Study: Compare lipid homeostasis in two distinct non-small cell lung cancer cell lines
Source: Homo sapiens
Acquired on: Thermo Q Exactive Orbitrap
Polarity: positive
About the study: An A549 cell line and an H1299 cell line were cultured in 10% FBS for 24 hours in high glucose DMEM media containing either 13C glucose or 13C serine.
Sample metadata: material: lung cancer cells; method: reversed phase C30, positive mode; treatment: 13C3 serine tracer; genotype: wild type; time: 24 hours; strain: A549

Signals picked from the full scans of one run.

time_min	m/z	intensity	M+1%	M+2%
16.86	513.5367	2.9e5	-	-
16.86	692.5939	2.3e5	-	-
16.86	714.5760	1.9e5	-	-
16.86	531.5471	1.8e5	-	-
16.88	664.4560	2.3e5	-	-
16.88	526.5304	1.7e5	-	-
16.91	719.6222	3.1e5	-	-
16.91	846.6524	1.9e5	-	-
16.92	1215.7480	4.2e5	83	60
16.92	481.4723	3.6e5	38	-
16.92	526.2927	1.9e5	50	-
16.94	384.2740	1.6e5	-	-
16.95	283.2627	1.8e5	-	-
16.95	513.3040	1.6e5	-	-
16.95	492.4541	1.5e5	-	-
16.97	507.3510	2.0e5	-	-
16.99	862.5715	1.5e5	-	-
17.01	709.5151	4.0e5	-	-
17.01	999.2896	3.7e5	-	-
17.01	998.2890	3.5e5	-	-
17.01	718.5371	2.8e5	-	-
17.01	1026.3202	2.7e5	100	90
17.02	1000.2865	4.2e5	43	-
17.02	269.2106	1.5e5	-	-
17.02	790.5917	1.5e5	-	-
17.04	367.3355	3.6e5	35	-
17.04	645.6286	3.5e5	-	-
17.04	820.5255	2.9e5	-	-
17.04	715.6900	2.3e5	-	-
17.04	371.2042	2.3e5	-	-
17.04	842.5883	1.8e5	-	-
17.04	556.4417	1.5e5	-	-
17.05	979.9016	3.2e5	62	-
17.05	614.4841	2.2e5	-	-
17.05	478.3162	1.7e5	-	-
17.05	830.5069	1.5e5	-	-
17.07	404.2357	2.1e5	-	-
17.08	369.3469	3.0e5	-	-
17.08	400.3206	2.7e5	-	-
17.08	297.2420	1.9e5	-	-
